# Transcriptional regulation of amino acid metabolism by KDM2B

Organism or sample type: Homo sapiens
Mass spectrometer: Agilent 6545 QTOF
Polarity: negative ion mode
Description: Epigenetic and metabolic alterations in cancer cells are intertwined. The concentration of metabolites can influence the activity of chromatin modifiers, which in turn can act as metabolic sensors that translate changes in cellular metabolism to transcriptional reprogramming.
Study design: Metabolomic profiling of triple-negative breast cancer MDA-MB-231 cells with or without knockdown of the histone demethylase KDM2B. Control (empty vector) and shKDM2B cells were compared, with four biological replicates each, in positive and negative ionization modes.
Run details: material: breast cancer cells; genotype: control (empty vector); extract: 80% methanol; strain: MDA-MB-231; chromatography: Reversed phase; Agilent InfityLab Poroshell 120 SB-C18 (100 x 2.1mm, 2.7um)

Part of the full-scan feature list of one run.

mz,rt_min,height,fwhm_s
447.027,13.17,1.8e5,131
322.993,13.17,1.6e5,7
515.016,13.17,1.5e5,129
481.013,13.17,1.3e5,110
527.034,13.17,9.9e4,77
367.020,13.17,8.9e4,11
288.035,13.17,8.3e4,388
456.018,13.17,5.5e4,69
182.896,13.17,4.9e4,44
603.048,13.17,4.1e4,27
437.240,13.18,2.4e5,5
529.031,13.18,1.3e5,103
471.008,13.18,1.2e5,120
472.224,13.18,1.1e5,5
339.007,13.18,1.1e5,15
393.018,13.18,1.0e5,78
493.049,13.18,8.4e4,35
1170.751,13.18,6.4e4,4
575.016,13.18,6.3e4,37
1160.726,13.18,4.6e4,4
464.277,13.18,3.9e4,5
615.029,13.18,3.8e4,47
267.010,13.18,3.7e4,24
487.020,13.19,3.5e5,99
473.004,13.19,2.5e5,107
497.024,13.19,1.7e5,117
449.024,13.19,1.5e5,100
385.011,13.19,1.5e5,138
543.047,13.19,1.1e5,83
477.018,13.19,1.1e5,101
350.988,13.19,1.1e5,9
349.011,13.19,7.9e4,59
541.032,13.19,7.2e4,14
488.238,13.19,6.9e4,4
168.835,13.19,4.5e4,9
619.043,13.19,3.9e4,30
455.015,13.20,3.4e5,97
451.039,13.20,2.4e5,106
483.008,13.20,2.1e5,104
465.018,13.20,2.0e5,120
370.995,13.20,1.6e5,63
435.008,13.20,1.6e5,119
265.032,13.20,1.2e5,67
399.026,13.20,1.2e5,10
443.015,13.20,1.1e5,136
577.031,13.20,1.0e5,92
413.005,13.20,1.0e5,154
302.987,13.20,7.7e4,13
501.189,13.20,7.4e4,6
206.016,13.20,6.8e4,4
581.005,13.20,6.2e4,28
199.804,13.20,5.9e4,14
613.011,13.20,5.8e4,39
238.037,13.20,4.0e4,117
440.999,13.21,2.3e5,103
403.002,13.21,1.5e5,65
513.018,13.21,1.4e5,93
479.033,13.21,1.4e5,110
439.002,13.21,1.3e5,115
255.160,13.21,1.2e5,5
503.016,13.21,1.2e5,117
461.044,13.21,1.0e5,79
432.232,13.21,9.6e4,4
605.025,13.21,4.6e4,27
337.009,13.23,1.2e5,49
571.041,13.23,4.6e4,47
531.010,13.23,1.1e5,63
197.807,13.23,1.0e5,18
563.017,13.23,9.2e4,65
623.056,13.23,4.1e4,36
194.030,13.24,6.7e4,65
573.056,13.24,5.3e4,7
293.046,13.24,4.7e4,51
417.017,13.25,1.6e5,111
285.170,13.25,1.1e5,4
283.101,13.27,2.2e5,5
411.008,13.27,1.1e5,115
271.191,13.27,8.0e4,7
298.994,13.27,6.2e4,13
481.013,13.28,1.2e5,7
545.027,13.28,1.0e5,101
349.057,13.28,7.2e4,6
268.985,13.28,7.1e4,9
333.077,13.29,3.4e5,5
393.063,13.29,1.9e5,5
264.990,13.29,1.6e5,4
397.011,13.29,1.2e5,23
351.008,13.29,9.6e4,77
377.004,13.29,9.4e4,6
187.042,13.29,5.1e4,6
470.032,13.29,4.8e4,84
287.012,13.30,5.3e4,9
395.015,13.31,9.3e4,113
161.044,13.31,6.1e4,3
429.017,13.33,1.2e5,35
331.000,13.33,8.9e4,5
160.975,13.33,5.0e4,5
285.207,13.34,9.7e4,11
461.006,13.34,8.7e4,5
525.057,13.34,7.2e4,13
394.094,13.34,5.6e4,4
605.064,13.34,3.8e4,7
187.133,13.36,2.3e5,5
348.087,13.36,2.2e5,5
501.037,13.36,2.1e5,103
301.166,13.36,1.6e5,4
485.025,13.36,1.2e5,26
445.012,13.36,1.1e5,126
511.040,13.36,1.1e5,79
399.007,13.36,1.1e5,89
475.021,13.36,1.0e5,125
375.007,13.36,1.0e5,7
350.052,13.36,9.7e4,181
463.004,13.36,9.1e4,5
287.186,13.36,4.4e4,9
243.160,13.38,2.0e5,7
329.176,13.38,4.6e4,3
266.115,13.39,2.2e5,4
495.008,13.40,9.2e4,92
245.002,13.40,5.8e4,6
227.128,13.40,4.7e4,6
467.015,13.42,1.5e5,124
376.985,13.42,9.1e4,4
331.046,13.42,7.7e4,7
428.998,13.44,9.1e4,5
573.019,13.44,5.1e4,11
322.993,13.45,1.4e5,20
374.990,13.45,1.3e5,5
283.192,13.45,5.7e4,10
377.004,13.46,9.9e4,46
463.002,13.46,8.2e4,3
349.010,13.46,7.0e4,14
397.011,13.47,9.9e4,6
201.113,13.47,4.4e4,3
324.990,13.48,7.6e4,33
287.151,13.48,4.9e4,3
160.975,13.49,4.8e4,6
239.128,13.50,3.5e5,4
394.995,13.50,8.6e4,55
213.149,13.50,7.3e4,6
519.027,13.52,2.2e5,110
355.020,13.52,1.7e5,16
325.148,13.52,1.3e5,10
396.992,13.52,1.1e5,3
615.010,13.52,4.8e4,22
581.026,13.52,5.0e4,8
273.171,13.54,6.7e4,4
575.015,13.54,5.8e4,9
637.033,13.54,4.2e4,43
425.005,13.55,9.6e4,73
495.028,13.55,9.6e4,7
331.000,13.55,7.3e4,5
603.048,13.55,4.2e4,4
481.031,13.56,1.2e5,70
334.994,13.56,9.8e4,68
461.006,13.56,8.6e4,16
380.998,13.56,7.6e4,5
392.998,13.56,7.6e4,8
338.989,13.57,1.1e5,17
317.197,13.57,4.3e4,5
243.160,13.57,1.3e5,5
463.002,13.57,9.4e4,79
253.145,13.57,3.9e4,5
375.007,13.59,1.1e5,14
396.992,13.59,8.6e4,10
395.013,13.59,8.5e4,8
259.192,13.59,5.0e4,4
474.008,13.60,3.7e4,84
485.193,13.61,1.7e5,6
415.002,13.61,1.3e5,64
313.149,13.62,7.4e4,14
326.989,13.63,7.5e4,71
277.181,13.63,5.0e4,7
575.054,13.64,6.5e4,12
605.023,13.64,4.2e4,4
295.000,13.64,3.9e4,5
215.165,13.65,2.2e5,4
581.004,13.65,5.0e4,6
355.176,13.66,1.3e5,4
323.014,13.66,1.2e5,20
287.223,13.66,4.7e4,6
270.171,13.67,1.1e5,4
287.012,13.67,4.5e4,8
162.042,13.67,4.2e4,69
314.988,13.67,3.8e4,12
407.014,13.68,6.8e4,7
563.033,13.69,7.0e4,5
495.028,13.71,7.7e4,4
339.007,13.71,6.4e4,57
329.234,13.71,3.9e4,7
505.011,13.72,2.3e5,112
237.149,13.72,1.0e5,4
361.132,13.72,9.6e4,6
431.014,13.72,9.4e4,23
393.016,13.72,7.3e4,4
563.016,13.72,7.3e4,4
244.138,13.72,4.5e4,6
187.042,13.73,5.3e4,29
243.160,13.73,5.0e4,4
507.028,13.76,8.5e4,49
545.042,13.76,7.7e4,6
627.027,13.76,6.7e4,73
163.039,13.76,6.2e4,9
641.045,13.76,5.2e4,52
539.035,13.77,7.6e4,91
361.010,13.77,7.4e4,4
547.021,13.78,1.6e5,116
375.052,13.78,1.5e5,3
513.018,13.78,9.9e4,6
673.052,13.78,4.4e4,41
456.994,13.79,7.0e4,5
607.023,13.79,5.4e4,29
380.998,13.80,9.8e4,23
267.160,13.80,5.9e4,5
605.023,13.80,4.3e4,6
523.001,13.83,1.5e5,98
329.234,13.83,4.4e4,8
337.164,13.83,4.0e4,5
286.996,13.83,3.8e4,13
533.042,13.84,1.5e5,101
561.036,13.84,1.2e5,105
355.020,13.84,1.1e5,13
427.002,13.84,8.3e4,8
244.985,13.84,6.8e4,32
363.006,13.84,6.6e4,13
609.039,13.84,6.5e4,85
639.029,13.84,4.9e4,41
447.008,13.85,1.0e5,10
307.158,13.85,3.8e4,7
283.192,13.86,1.3e5,10
527.014,13.86,9.4e4,89
461.005,13.86,9.1e4,64
314.988,13.86,4.5e4,34
295.060,13.86,4.2e4,15
499.021,13.87,1.4e5,113
565.012,13.87,1.3e5,9
396.992,13.87,9.5e4,14
552.037,13.87,4.1e4,54
537.018,13.88,2.2e5,101
452.999,13.88,1.3e5,81
392.998,13.88,8.9e4,16
535.022,13.89,8.8e4,91
541.030,13.89,8.6e4,59
375.007,13.89,8.4e4,10
557.024,13.89,8.2e4,120
575.054,13.89,7.2e4,14
603.048,13.89,5.5e4,15
160.975,13.89,5.3e4,16
602.033,13.89,3.7e4,12
485.005,13.90,1.3e5,91
595.022,13.90,7.9e4,79
182.896,13.90,4.1e4,61
518.179,13.91,8.7e4,5
383.014,13.91,8.0e4,47
479.015,13.91,9.9e4,44
360.991,13.91,9.6e4,16
416.998,13.91,8.9e4,2
313.149,13.92,2.3e5,5
567.008,13.92,5.9e4,5
427.020,13.94,6.1e4,4
301.202,13.94,5.3e4,12
327.164,13.95,1.9e5,10
511.021,13.95,8.8e4,4
287.039,13.95,5.0e4,5
187.133,13.97,1.1e5,4
322.993,13.98,1.0e5,11
513.037,13.98,9.7e4,9
571.040,13.98,5.7e4,51
569.024,13.99,1.9e5,87
490.995,13.99,1.2e5,111
162.019,13.99,1.1e5,4
332.042,13.99,1.1e5,360
511.040,13.99,9.3e4,5
659.034,13.99,4.8e4,79
287.223,14.00,1.7e5,7
279.054,14.00,1.1e5,280
417.017,14.00,9.3e4,3
553.012,14.00,8.2e4,104
613.009,14.00,7.3e4,18
336.146,14.00,6.3e4,4
245.066,14.00,6.0e4,5
300.992,14.00,5.6e4,10
677.024,14.00,4.6e4,29
257.176,14.01,7.9e4,4
419.033,14.02,9.7e4,5
428.998,14.02,7.4e4,6
525.056,14.02,7.4e4,7
567.027,14.02,7.4e4,10
295.155,14.02,5.4e4,3
160.975,14.02,5.1e4,4
607.061,14.02,4.7e4,6
538.021,14.03,3.6e4,48
173.027,14.04,1.5e5,87
374.989,14.04,7.6e4,9
283.192,14.04,7.3e4,5
355.000,14.05,1.1e5,14
299.187,14.05,1.0e5,6
513.018,14.05,9.4e4,4
488.999,14.05,9.2e4,94
495.028,14.05,8.2e4,4
349.056,14.05,7.9e4,54
551.033,14.06,1.7e5,102
269.176,14.06,7.4e4,4
607.021,14.06,4.9e4,8
333.018,14.06,4.9e4,6
397.011,14.06,7.6e4,13
267.010,14.06,3.8e4,48
244.985,14.07,6.0e4,10
591.047,14.08,5.7e4,5
362.988,14.08,4.6e4,4
653.046,14.08,4.2e4,47
565.050,14.09,1.3e5,30
559.022,14.09,9.5e4,87
645.019,14.09,4.9e4,65
709.033,14.09,4.5e4,12
579.029,14.10,1.4e5,103
531.028,14.10,1.2e5,86
493.011,14.10,9.7e4,99
457.011,14.10,9.3e4,57
615.048,14.10,9.1e4,32
303.056,14.10,8.2e4,208
521.005,14.10,8.0e4,98
539.015,14.10,6.3e4,8
348.060,14.10,5.0e4,89
339.200,14.10,4.7e4,51
427.002,14.11,7.8e4,50
691.042,14.11,5.0e4,17
623.036,14.11,4.5e4,8
417.017,14.12,8.7e4,9
593.046,14.13,7.7e4,95
583.041,14.14,1.5e5,81
575.015,14.14,7.4e4,17
363.007,14.14,5.3e4,14
161.044,14.14,5.1e4,11
265.142,14.15,1.1e5,4
419.014,14.15,9.3e4,24
287.039,14.15,4.9e4,6
324.991,14.15,4.4e4,46
253.010,14.16,4.0e4,9
286.996,14.16,3.8e4,8
346.178,14.17,1.9e5,4
597.018,14.17,1.2e5,81
613.032,14.17,5.2e4,13
424.119,14.18,2.6e5,5
513.018,14.18,8.6e4,6
439.020,14.18,7.8e4,5
607.060,14.18,5.7e4,10
384.992,14.18,5.2e4,7
621.039,14.18,5.1e4,45
645.039,14.18,3.9e4,9
293.069,14.18,3.9e4,7
376.985,14.19,5.7e4,9
470.125,14.19,5.1e4,3
416.998,14.20,9.6e4,26
263.165,14.20,9.2e4,5
360.991,14.20,5.9e4,7
127.000,14.20,5.6e4,165
513.037,14.20,8.1e4,4
389.005,14.20,7.0e4,40
641.025,14.20,4.1e4,5
285.207,14.23,9.4e4,5
396.992,14.23,6.5e4,16
300.992,14.23,5.4e4,18
329.197,14.23,4.5e4,7
431.014,14.24,7.7e4,25
577.012,14.24,6.4e4,5
609.038,14.24,6.4e4,14
639.029,14.24,3.9e4,5
392.998,14.25,7.6e4,45
297.117,14.26,1.9e5,6
301.167,14.26,4.3e4,5
407.013,14.27,5.5e4,4
267.115,14.27,4.5e4,9
287.223,14.28,9.7e4,6
361.010,14.28,5.5e4,45
511.021,14.29,1.1e5,57
539.033,14.29,7.2e4,11
575.054,14.29,5.8e4,5
388.986,14.29,5.2e4,5
453.287,14.31,2.0e5,5
555.007,14.31,1.5e5,100
611.035,14.31,9.7e4,94
513.018,14.31,8.4e4,5
161.044,14.31,5.1e4,6
339.163,14.32,1.3e5,10
571.041,14.32,5.8e4,10
377.004,14.32,5.7e4,18
331.213,14.32,3.9e4,5
201.149,14.33,2.5e5,4
162.981,14.33,6.3e4,9
259.192,14.33,5.2e4,6
535.002,14.34,8.2e4,5
293.069,14.34,4.4e4,9
545.042,14.35,8.6e4,24
227.165,14.35,7.6e4,5
385.011,14.35,5.6e4,13
301.012,14.35,3.9e4,9
513.037,14.36,9.3e4,5
525.018,14.36,8.9e4,78
567.027,14.36,7.6e4,13
